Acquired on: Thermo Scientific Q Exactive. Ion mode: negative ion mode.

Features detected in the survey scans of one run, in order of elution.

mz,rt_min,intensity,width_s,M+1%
416.899,17.59,2.0e5,6,-
356.904,17.59,1.1e5,9,-
164.978,17.59,9.6e4,10,-
202.953,17.59,9.1e4,10,-
242.965,17.59,8.3e4,7,-
320.914,17.59,6.9e4,9,-
412.883,17.59,6.0e4,6,-
157.053,17.59,5.6e4,7,-
367.882,17.59,5.4e4,3,-
474.884,17.59,5.0e4,6,-
283.029,17.59,4.9e4,14,-
460.889,17.59,4.8e4,5,-
160.962,17.59,4.7e4,5,-
334.896,17.60,3.9e5,9,-
400.868,17.60,2.4e5,7,-
201.020,17.60,2.3e5,25,-
272.922,17.60,1.7e5,11,-
326.909,17.60,1.3e5,6,-
438.907,17.60,1.2e5,5,-
177.983,17.60,9.5e4,20,-
276.950,17.60,7.7e4,8,-
283.023,17.60,7.3e4,6,-
378.886,17.60,6.5e4,8,-
258.047,17.60,6.0e4,13,-
352.006,17.60,5.2e4,22,-
263.959,17.60,5.0e4,4,-
353.941,17.60,4.9e4,5,-
212.090,17.60,4.6e4,5,-
414.946,17.60,3.8e4,3,-
240.947,17.61,4.1e5,13,-
244.906,17.61,1.2e5,9,-
278.932,17.61,7.7e4,14,-
158.970,17.61,6.6e4,5,-
440.886,17.61,6.4e4,6,-
312.914,17.61,6.1e4,9,-
436.844,17.61,6.1e4,4,-
311.939,17.61,5.7e4,7,-
82.003,17.61,5.5e4,3,-
114.980,17.61,5.4e4,15,-
328.901,17.61,5.3e4,5,-
156.955,17.61,3.6e4,3,-
95.980,17.62,2.8e5,7,-
310.878,17.62,7.8e4,9,-
330.880,17.62,5.5e4,12,-
138.999,17.62,4.5e4,10,-
272.947,17.62,4.4e4,5,-
198.966,17.63,1.9e5,13,-
206.950,17.63,1.9e5,12,-
214.940,17.63,1.1e5,18,-
346.912,17.63,8.2e4,6,-
256.996,17.63,6.6e4,22,-
180.977,17.63,6.3e4,15,-
122.968,17.63,5.6e4,13,-
220.918,17.63,4.9e4,6,-
222.927,17.63,4.8e4,5,-
332.943,17.63,4.0e4,6,-
484.851,17.63,3.8e4,5,-
157.050,17.63,3.8e4,6,-
304.930,17.63,3.8e4,6,-
224.916,17.64,1.9e5,19,-
118.952,17.64,1.2e5,37,-
262.929,17.64,9.6e4,7,-
206.975,17.64,9.2e4,9,-
322.950,17.64,5.8e4,6,-
370.873,17.64,5.6e4,9,-
304.901,17.64,4.7e4,6,-
190.955,17.64,4.4e4,6,-
145.970,17.64,3.6e4,6,-
162.893,17.65,4.4e4,13,-
112.052,17.66,2.9e5,5,-
75.008,17.67,4.1e5,4,-
250.940,17.67,4.2e4,8,-
134.973,17.68,3.3e5,23,-
96.939,17.68,1.8e5,4,-
179.976,17.68,1.0e5,22,-
181.088,17.68,1.0e5,4,-
254.961,17.68,9.9e4,18,-
94.951,17.68,8.6e4,4,-
141.967,17.68,8.5e4,3,-
113.024,17.68,5.8e4,4,-
78.937,17.68,5.6e4,4,-
178.897,17.68,4.8e4,3,-
204.878,17.68,4.0e4,3,-
262.980,17.68,3.6e4,6,-
100.010,17.69,2.5e5,3,-
99.038,17.69,1.8e5,4,-
96.960,17.69,1.8e5,10,-
264.908,17.69,1.0e5,15,-
182.989,17.69,1.0e5,17,-
178.934,17.71,9.4e4,11,-
142.075,17.71,8.3e4,6,-
198.937,17.71,7.1e4,16,-
99.046,17.71,3.6e4,7,-
136.962,17.72,6.9e4,35,-
158.944,17.72,6.1e4,23,-
164.957,17.73,3.9e4,13,-
96.939,17.74,2.7e5,15,-
98.975,17.74,1.9e5,8,-
94.951,17.74,1.2e5,20,-
180.952,17.74,7.3e4,20,-
80.012,17.74,6.6e4,15,-
178.896,17.74,5.9e4,26,-
154.940,17.74,5.8e4,15,-
367.047,17.74,4.0e4,10,-
76.970,17.75,4.1e5,8,-
365.052,17.75,1.0e5,35,-
248.987,17.75,6.3e4,17,-
159.009,17.75,6.2e4,21,-
145.971,17.76,4.2e4,18,-
98.974,17.79,9.3e4,3,-
141.967,17.79,4.7e4,13,-
123.902,17.80,5.2e4,36,-
96.985,17.81,7.1e4,17,-
97.000,17.82,2.3e5,8,-
141.036,17.82,6.9e4,11,-
114.936,17.84,5.6e4,43,-
91.030,17.84,5.1e4,5,-
99.047,17.84,4.6e4,13,-
141.042,17.84,4.0e4,20,-
97.000,17.85,2.7e5,12,-
98.975,17.87,1.0e5,11,-
155.065,17.87,6.4e4,7,-
178.897,17.87,3.8e4,13,-
244.964,17.89,4.0e4,5,-
96.960,17.91,2.0e5,5,-
130.060,17.92,1.4e5,29,-
178.963,17.92,6.1e4,14,-
91.030,17.96,4.1e4,6,-
145.154,17.97,1.6e5,3,-
95.010,17.97,1.2e5,8,-
78.981,17.97,8.3e4,8,-
96.985,17.98,6.1e4,5,-
309.105,17.99,1.0e5,16,-
291.055,18.00,5.0e4,16,-
97.000,18.01,2.7e5,7,-
95.010,18.01,1.2e5,5,-
155.065,18.01,9.9e4,8,-
78.981,18.01,9.1e4,5,-
277.089,18.01,8.9e4,20,-
140.963,18.02,1.7e5,4,-
122.025,18.02,4.7e4,68,-
175.109,18.04,6.4e4,22,-
132.080,18.04,3.7e4,18,-
96.939,18.05,2.9e5,5,-
173.031,18.05,1.6e5,16,-
185.091,18.06,3.6e5,18,7
229.081,18.06,2.5e5,16,-
267.094,18.06,1.7e5,15,-
243.075,18.06,1.2e5,21,-
239.040,18.06,1.0e5,17,-
341.192,18.06,9.4e4,16,-
110.072,18.06,4.5e4,23,-
181.059,18.06,4.1e4,17,-
369.198,18.06,3.6e4,12,-
230.076,18.07,2.3e5,16,-
96.960,18.07,1.8e5,5,-
173.176,18.07,1.7e5,5,-
313.186,18.07,9.6e4,17,-
347.060,18.07,8.4e4,23,-
235.079,18.07,8.4e4,16,-
337.111,18.07,6.5e4,13,-
131.130,18.07,5.7e4,15,-
333.066,18.07,3.9e4,19,-
271.081,18.08,2.4e5,26,-
93.046,18.08,8.4e4,27,-
257.087,18.08,4.3e4,19,-
287.039,18.08,3.8e4,22,-
178.060,18.09,3.2e5,22,-
347.216,18.09,3.7e4,16,-
145.042,18.10,2.8e5,5,8
146.095,18.10,1.7e5,20,-
155.065,18.10,1.3e5,4,-
369.042,18.10,4.2e4,22,-
147.102,18.11,1.0e5,18,-
147.105,18.11,4.6e4,19,-
96.960,18.12,1.9e5,11,-
174.101,18.12,1.9e5,24,-
94.951,18.12,9.6e4,7,-
78.937,18.12,6.7e4,8,-
96.985,18.12,6.3e4,4,-
154.941,18.12,4.2e4,7,-
98.975,18.12,4.2e4,8,-
146.104,18.13,4.4e4,13,-
156.078,18.14,3.6e5,22,-
293.063,18.14,2.5e5,22,-
114.056,18.14,4.2e4,25,-
319.064,18.15,5.5e4,31,-
155.065,18.16,1.2e5,4,17
91.030,18.16,4.3e4,7,-
156.998,18.17,1.6e5,10,-
96.960,18.17,1.5e5,2,-
217.058,18.17,6.6e4,28,-
375.067,18.17,4.6e4,22,-
140.964,18.18,3.8e5,4,-
241.086,18.18,1.1e5,31,-
391.041,18.18,4.4e4,29,-
141.071,18.19,3.9e5,5,-
145.154,18.19,2.7e5,8,-
173.177,18.19,1.4e5,2,-
95.010,18.19,1.2e5,2,-
